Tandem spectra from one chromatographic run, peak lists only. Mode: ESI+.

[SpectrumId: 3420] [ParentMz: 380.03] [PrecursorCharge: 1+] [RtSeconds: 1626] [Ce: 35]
#m/z | intensité
309.94 | 18
310.93 | 40
311.95 | 100
312.91 | 15
$$$$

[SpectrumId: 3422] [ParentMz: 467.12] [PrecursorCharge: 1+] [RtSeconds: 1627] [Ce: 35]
#m/z | intensité
286.99 | 22
304.39 | 13
305.01 | 100
306.14 | 3
337.15 | 4
345.04 | 6
346.91 | 15
350.07 | 5
368.94 | 5
371.06 | 4
375.99 | 4
386.76 | 4
393.15 | 5
419.20 | 4
420.93 | 8
430.94 | 13
444.45 | 4
447.05 | 6
448.05 | 11
449.03 | 22
450.04 | 6
456.59 | 8
$$$$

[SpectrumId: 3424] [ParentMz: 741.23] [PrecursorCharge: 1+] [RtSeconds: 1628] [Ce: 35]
#m/z | intensité
271.08 | 100
272.10 | 6
417.00 | 100
418.05 | 7
578.93 | 92
579.93 | 8
$$$$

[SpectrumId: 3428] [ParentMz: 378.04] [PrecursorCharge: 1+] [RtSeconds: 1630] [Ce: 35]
#m/z | intensité
307.95 | 5
309.21 | 25
309.99 | 100
311.06 | 12
$$$$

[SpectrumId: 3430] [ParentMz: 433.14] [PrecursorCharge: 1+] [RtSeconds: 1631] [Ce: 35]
#m/z | intensité
127.05 | 100
128.12 | 6
130.74 | 2
144.95 | 4
162.88 | 8
270.33 | 4
271.13 | 5
289.02 | 9
306.96 | 10
387.12 | 2
390.90 | 3
397.14 | 2
415.14 | 2
$$$$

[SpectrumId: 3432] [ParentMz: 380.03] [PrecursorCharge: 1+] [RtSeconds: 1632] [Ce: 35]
#m/z | intensité
309.99 | 23
311.00 | 39
311.98 | 100
312.94 | 13
$$$$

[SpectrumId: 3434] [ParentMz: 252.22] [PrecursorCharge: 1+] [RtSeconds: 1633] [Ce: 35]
#m/z | intensité
173.07 | 2
174.31 | 3
175.25 | 6
195.05 | 3
207.09 | 100
208.20 | 9
211.14 | 5
232.97 | 4
235.16 | 4
244.12 | 3
$$$$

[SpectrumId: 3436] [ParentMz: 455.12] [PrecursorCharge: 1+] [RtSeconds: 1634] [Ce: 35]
#m/z | intensité
185.07 | 8
267.06 | 9
269.26 | 3
311.08 | 21
329.09 | 100
330.16 | 12
353.14 | 11
373.46 | 2
393.10 | 48
394.07 | 6
395.11 | 61
396.08 | 10
437.02 | 11
438.09 | 3
$$$$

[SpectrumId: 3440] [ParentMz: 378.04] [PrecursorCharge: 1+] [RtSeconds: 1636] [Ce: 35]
#m/z | intensité
308.05 | 5
309.26 | 21
309.99 | 100
311.00 | 12
$$$$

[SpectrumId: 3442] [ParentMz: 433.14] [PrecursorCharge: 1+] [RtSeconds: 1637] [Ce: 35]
#m/z | intensité
127.01 | 100
128.10 | 6
144.88 | 4
163.03 | 7
270.90 | 5
289.05 | 9
306.94 | 8
415.16 | 2
$$$$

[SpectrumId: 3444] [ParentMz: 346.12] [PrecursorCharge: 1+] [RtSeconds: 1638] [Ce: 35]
#m/z | intensité
99.02 | 5
126.02 | 3
140.07 | 12
147.04 | 3
148.12 | 9
165.12 | 16
166.10 | 15
183.03 | 3
224.30 | 7
225.15 | 3
230.30 | 4
248.31 | 3
264.26 | 5
266.07 | 3
284.09 | 48
285.25 | 6
302.23 | 17
303.19 | 3
328.16 | 100
329.14 | 20
$$$$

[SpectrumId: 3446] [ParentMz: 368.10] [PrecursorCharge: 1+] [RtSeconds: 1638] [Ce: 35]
#m/z | intensité
227.21 | 2
271.05 | 5
282.13 | 12
306.15 | 4
324.08 | 100
325.10 | 12
$$$$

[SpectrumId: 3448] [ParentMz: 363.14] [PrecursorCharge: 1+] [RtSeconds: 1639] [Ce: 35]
#m/z | intensité
346.11 | 100
347.18 | 11
$$$$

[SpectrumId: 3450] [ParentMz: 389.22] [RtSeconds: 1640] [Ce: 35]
#m/z | intensité
133.22 | 3
140.10 | 2
153.16 | 2
173.16 | 4
188.15 | 8
191.17 | 13
209.07 | 100
227.09 | 40
255.20 | 3
273.37 | 2
274.06 | 16
292.06 | 14
296.08 | 2
304.15 | 4
346.12 | 2
370.90 | 20
372.22 | 3
$$$$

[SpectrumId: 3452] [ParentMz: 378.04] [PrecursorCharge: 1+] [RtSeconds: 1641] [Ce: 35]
#m/z | intensité
307.98 | 6
309.13 | 23
309.92 | 100
310.94 | 13
$$$$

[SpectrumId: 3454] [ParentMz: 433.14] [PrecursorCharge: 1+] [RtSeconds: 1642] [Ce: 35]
#m/z | intensité
127.03 | 100
128.09 | 5
145.01 | 5
163.04 | 8
270.78 | 6
288.29 | 2
288.99 | 9
306.92 | 10
388.93 | 2
415.15 | 2
$$$$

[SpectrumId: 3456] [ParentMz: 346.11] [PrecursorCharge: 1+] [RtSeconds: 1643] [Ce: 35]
#m/z | intensité
126.12 | 4
140.00 | 11
144.12 | 2
148.09 | 2
182.29 | 3
206.36 | 2
223.95 | 3
248.18 | 7
260.09 | 4
266.07 | 5
284.13 | 74
285.11 | 8
302.16 | 18
328.17 | 100
329.16 | 15
$$$$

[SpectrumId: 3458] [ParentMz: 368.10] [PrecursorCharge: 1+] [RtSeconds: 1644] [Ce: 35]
#m/z | intensité
271.07 | 4
282.11 | 12
306.17 | 4
324.09 | 100
325.13 | 12
$$$$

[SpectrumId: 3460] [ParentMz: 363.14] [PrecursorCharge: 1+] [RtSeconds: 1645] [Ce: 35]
#m/z | intensité
346.13 | 100
347.12 | 13
$$$$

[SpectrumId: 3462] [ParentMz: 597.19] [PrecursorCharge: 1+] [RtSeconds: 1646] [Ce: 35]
#m/z | intensité
303.14 | 2
429.01 | 2
434.04 | 2
435.04 | 3
441.04 | 5
447.08 | 2
459.00 | 100
465.07 | 4
476.43 | 3
477.06 | 18
483.16 | 9
507.03 | 3
513.00 | 7
525.03 | 54
542.98 | 22
560.99 | 94
578.87 | 23
$$$$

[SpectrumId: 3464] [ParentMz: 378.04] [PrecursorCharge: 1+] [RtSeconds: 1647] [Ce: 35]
#m/z | intensité
308.00 | 5
309.23 | 25
309.98 | 100
310.99 | 12
$$$$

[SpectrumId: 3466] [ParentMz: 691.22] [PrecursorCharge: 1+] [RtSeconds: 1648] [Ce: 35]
#m/z | intensité
345.08 | 56
346.06 | 92
514.08 | 16
516.83 | 31
517.83 | 31
518.76 | 22
527.93 | 32
528.95 | 27
537.48 | 100
538.17 | 17
560.63 | 16
570.80 | 20
575.01 | 96
575.91 | 36
594.10 | 35
645.60 | 16
646.23 | 25
651.17 | 26
659.12 | 15
672.00 | 21
673.02 | 32
674.07 | 26
$$$$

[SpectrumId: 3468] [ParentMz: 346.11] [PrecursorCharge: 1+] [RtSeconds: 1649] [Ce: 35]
#m/z | intensité
99.10 | 3
140.06 | 13
224.17 | 7
230.00 | 3
242.54 | 2
248.22 | 10
260.39 | 3
266.04 | 4
284.17 | 59
285.18 | 6
302.13 | 22
309.88 | 2
310.50 | 2
328.15 | 100
329.05 | 25
$$$$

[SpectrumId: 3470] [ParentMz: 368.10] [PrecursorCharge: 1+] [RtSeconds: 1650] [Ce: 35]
#m/z | intensité
271.01 | 7
282.17 | 16
283.13 | 2
306.20 | 5
324.14 | 100
325.20 | 17
$$$$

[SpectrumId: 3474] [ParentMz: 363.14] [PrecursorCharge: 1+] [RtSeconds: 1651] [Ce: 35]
#m/z | intensité
244.18 | 4
346.10 | 100
347.10 | 13
$$$$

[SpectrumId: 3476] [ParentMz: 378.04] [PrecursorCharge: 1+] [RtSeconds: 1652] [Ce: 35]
#m/z | intensité
308.00 | 6
309.21 | 25
309.98 | 100
310.96 | 12
$$$$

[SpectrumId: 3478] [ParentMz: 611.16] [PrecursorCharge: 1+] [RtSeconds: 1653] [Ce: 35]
#m/z | intensité
195.17 | 8
287.12 | 34
288.16 | 5
365.20 | 5
368.27 | 3
397.26 | 40
398.25 | 14
399.32 | 2
436.17 | 6
437.22 | 2
448.44 | 73
449.13 | 100
450.18 | 16
577.24 | 9
578.29 | 3
$$$$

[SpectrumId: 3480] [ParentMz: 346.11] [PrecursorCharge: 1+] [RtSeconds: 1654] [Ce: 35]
#m/z | intensité
98.19 | 4
99.01 | 2
140.11 | 11
224.17 | 4
233.12 | 2
248.16 | 6
264.19 | 3
266.22 | 4
284.14 | 45
285.05 | 8
300.00 | 2
301.27 | 5
302.23 | 12
303.11 | 3
310.00 | 3
311.09 | 3
325.18 | 18
326.22 | 4
327.40 | 6
328.12 | 100
329.17 | 17
333.97 | 3
$$$$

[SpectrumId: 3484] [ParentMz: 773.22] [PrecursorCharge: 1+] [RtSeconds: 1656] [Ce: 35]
#m/z | intensité
303.07 | 69
448.98 | 100
465.04 | 4
610.89 | 24
$$$$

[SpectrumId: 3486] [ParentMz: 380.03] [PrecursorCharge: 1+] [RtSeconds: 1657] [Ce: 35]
#m/z | intensité
309.94 | 17
310.95 | 41
311.96 | 100
312.91 | 13
364.05 | 16
$$$$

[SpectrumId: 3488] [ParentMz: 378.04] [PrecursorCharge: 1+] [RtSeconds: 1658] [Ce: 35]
#m/z | intensité
307.95 | 4
308.99 | 14
309.96 | 100
311.03 | 11
$$$$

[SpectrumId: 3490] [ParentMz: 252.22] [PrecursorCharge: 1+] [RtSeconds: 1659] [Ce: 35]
#m/z | intensité
115.03 | 2
173.08 | 3
174.23 | 3
175.19 | 7
195.08 | 3
207.09 | 100
208.23 | 10
211.08 | 5
212.01 | 2
233.12 | 3
235.12 | 3
$$$$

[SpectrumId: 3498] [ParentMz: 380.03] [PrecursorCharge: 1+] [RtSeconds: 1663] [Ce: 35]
#m/z | intensité
200.96 | 2
309.99 | 18
310.98 | 40
311.94 | 100
312.94 | 15
364.20 | 6
$$$$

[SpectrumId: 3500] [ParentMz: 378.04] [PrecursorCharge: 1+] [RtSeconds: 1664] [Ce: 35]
#m/z | intensité
307.96 | 5
309.21 | 25
310.00 | 100
310.99 | 14
$$$$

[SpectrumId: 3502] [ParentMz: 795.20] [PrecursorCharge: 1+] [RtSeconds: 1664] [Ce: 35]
#m/z | intensité
347.16 | 21
348.21 | 3
649.09 | 100
650.12 | 27
$$$$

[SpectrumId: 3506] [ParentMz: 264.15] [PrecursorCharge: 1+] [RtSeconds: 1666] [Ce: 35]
#m/z | intensité
102.01 | 100
$$$$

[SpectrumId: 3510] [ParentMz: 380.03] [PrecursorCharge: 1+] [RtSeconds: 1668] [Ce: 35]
#m/z | intensité
200.95 | 6
309.96 | 28
310.96 | 44
311.93 | 100
313.00 | 12
362.91 | 3
$$$$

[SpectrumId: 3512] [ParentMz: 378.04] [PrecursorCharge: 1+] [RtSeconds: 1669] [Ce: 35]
#m/z | intensité
308.03 | 5
309.18 | 24
310.01 | 100
310.95 | 14
$$$$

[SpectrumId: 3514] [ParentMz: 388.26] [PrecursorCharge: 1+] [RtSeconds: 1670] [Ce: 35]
#m/z | intensité
371.17 | 100
372.17 | 13
$$$$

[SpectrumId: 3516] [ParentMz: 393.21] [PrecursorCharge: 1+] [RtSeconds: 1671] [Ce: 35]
#m/z | intensité
148.98 | 84
150.10 | 47
167.23 | 30
200.59 | 22
210.14 | 16
217.34 | 25
261.30 | 60
265.27 | 20
278.22 | 21
279.54 | 17
280.19 | 18
297.14 | 17
305.30 | 14
306.51 | 17
310.01 | 21
333.14 | 30
349.28 | 94
355.36 | 25
374.04 | 14
375.26 | 59
384.72 | 12
393.27 | 100
$$$$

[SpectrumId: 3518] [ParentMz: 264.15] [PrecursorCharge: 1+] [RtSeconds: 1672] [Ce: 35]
#m/z | intensité
101.98 | 100
$$$$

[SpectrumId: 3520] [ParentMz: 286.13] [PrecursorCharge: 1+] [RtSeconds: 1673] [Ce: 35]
#m/z | intensité
201.09 | 100
202.07 | 6
203.13 | 5
239.26 | 3
240.17 | 6
$$$$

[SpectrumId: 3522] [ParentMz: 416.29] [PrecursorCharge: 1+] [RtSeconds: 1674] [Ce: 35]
#m/z | intensité
283.10 | 43
283.73 | 13
284.96 | 2
371.16 | 100
372.16 | 15
$$$$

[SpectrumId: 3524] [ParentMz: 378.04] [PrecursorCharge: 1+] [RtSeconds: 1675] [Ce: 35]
#m/z | intensité
307.99 | 4
309.25 | 27
309.98 | 100
310.99 | 13
$$$$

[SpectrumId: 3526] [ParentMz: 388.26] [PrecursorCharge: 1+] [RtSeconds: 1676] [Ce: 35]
#m/z | intensité
371.15 | 100
372.29 | 12
$$$$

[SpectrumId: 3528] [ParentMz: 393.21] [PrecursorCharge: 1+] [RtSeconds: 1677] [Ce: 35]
#m/z | intensité
146.06 | 8
149.10 | 31
149.84 | 18
185.26 | 14
230.20 | 11
244.65 | 5
260.92 | 25
261.53 | 20
263.94 | 6
281.04 | 11
300.26 | 7
305.23 | 11
311.20 | 8
332.34 | 6
342.16 | 8
349.39 | 100
351.32 | 7
351.98 | 15
355.90 | 19
372.29 | 13
375.31 | 13
393.34 | 47
$$$$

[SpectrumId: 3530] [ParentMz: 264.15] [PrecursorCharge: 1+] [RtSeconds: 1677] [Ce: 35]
#m/z | intensité
102.04 | 100
$$$$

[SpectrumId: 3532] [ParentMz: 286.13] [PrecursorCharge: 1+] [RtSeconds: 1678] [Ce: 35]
#m/z | intensité
141.11 | 4
201.08 | 100
202.11 | 11
203.08 | 5
240.16 | 9
244.19 | 2
$$$$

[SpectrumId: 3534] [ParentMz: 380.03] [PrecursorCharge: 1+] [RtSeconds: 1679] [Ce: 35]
#m/z | intensité
309.92 | 18
310.95 | 42
311.91 | 100
312.93 | 15
$$$$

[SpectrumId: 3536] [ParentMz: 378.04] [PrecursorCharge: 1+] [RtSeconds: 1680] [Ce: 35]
#m/z | intensité
308.01 | 4
309.20 | 23
310.00 | 100
310.96 | 14
$$$$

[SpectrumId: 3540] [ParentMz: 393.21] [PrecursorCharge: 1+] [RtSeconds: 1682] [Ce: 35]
#m/z | intensité
149.10 | 85
150.01 | 94
199.00 | 27
229.26 | 40
243.00 | 35
260.64 | 30
261.39 | 22
279.93 | 53
282.11 | 28
309.98 | 19
313.71 | 34
328.65 | 18
331.59 | 22
341.00 | 24
349.14 | 53
350.81 | 26
356.27 | 18
371.60 | 22
374.13 | 63
375.10 | 100
383.28 | 41
393.40 | 35
$$$$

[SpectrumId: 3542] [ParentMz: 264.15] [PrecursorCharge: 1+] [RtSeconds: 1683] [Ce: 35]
#m/z | intensité
102.05 | 100
103.07 | 2
$$$$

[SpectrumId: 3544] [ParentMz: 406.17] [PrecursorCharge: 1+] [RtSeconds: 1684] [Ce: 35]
#m/z | intensité
209.16 | 2
259.16 | 100
260.13 | 13
277.02 | 11
285.02 | 3
312.88 | 3
388.11 | 16
389.15 | 2
$$$$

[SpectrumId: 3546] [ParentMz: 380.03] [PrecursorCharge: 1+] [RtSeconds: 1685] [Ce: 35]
#m/z | intensité
309.92 | 18
310.91 | 44
311.92 | 100
313.01 | 12
$$$$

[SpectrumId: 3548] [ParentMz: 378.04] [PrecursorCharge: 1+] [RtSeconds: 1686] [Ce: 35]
#m/z | intensité
307.96 | 4
309.24 | 29
309.99 | 100
310.97 | 12
$$$$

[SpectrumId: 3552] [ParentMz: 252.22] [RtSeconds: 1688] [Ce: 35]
#m/z | intensité
173.04 | 3
174.14 | 2
175.14 | 7
195.21 | 2
207.11 | 100
208.04 | 7
210.92 | 8
211.98 | 2
233.10 | 3
235.13 | 4
$$$$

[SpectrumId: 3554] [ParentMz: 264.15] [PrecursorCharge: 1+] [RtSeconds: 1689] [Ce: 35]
#m/z | intensité
102.10 | 100
103.07 | 2
$$$$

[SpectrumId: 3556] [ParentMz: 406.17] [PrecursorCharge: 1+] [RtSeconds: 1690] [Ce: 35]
#m/z | intensité
209.16 | 12
259.17 | 100
260.18 | 11
277.09 | 9
285.05 | 3
313.07 | 3
388.14 | 16
389.28 | 3
$$$$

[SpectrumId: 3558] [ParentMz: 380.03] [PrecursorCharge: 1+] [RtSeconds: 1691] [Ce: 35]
#m/z | intensité
309.93 | 23
310.95 | 43
311.93 | 100
312.96 | 12
$$$$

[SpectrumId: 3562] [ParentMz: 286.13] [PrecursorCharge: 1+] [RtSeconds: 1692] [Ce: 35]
#m/z | intensité
113.03 | 3
141.03 | 3
184.95 | 4
201.03 | 100
202.02 | 9
203.13 | 7
240.24 | 10
241.28 | 2
$$$$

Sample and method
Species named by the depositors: Lotus japonicus
Acquired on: LTQ-FT (Thermo Fisher Scientific)
Sample: ecotype: B-129; organism: Lotus japonicus; tissue: flower
Study: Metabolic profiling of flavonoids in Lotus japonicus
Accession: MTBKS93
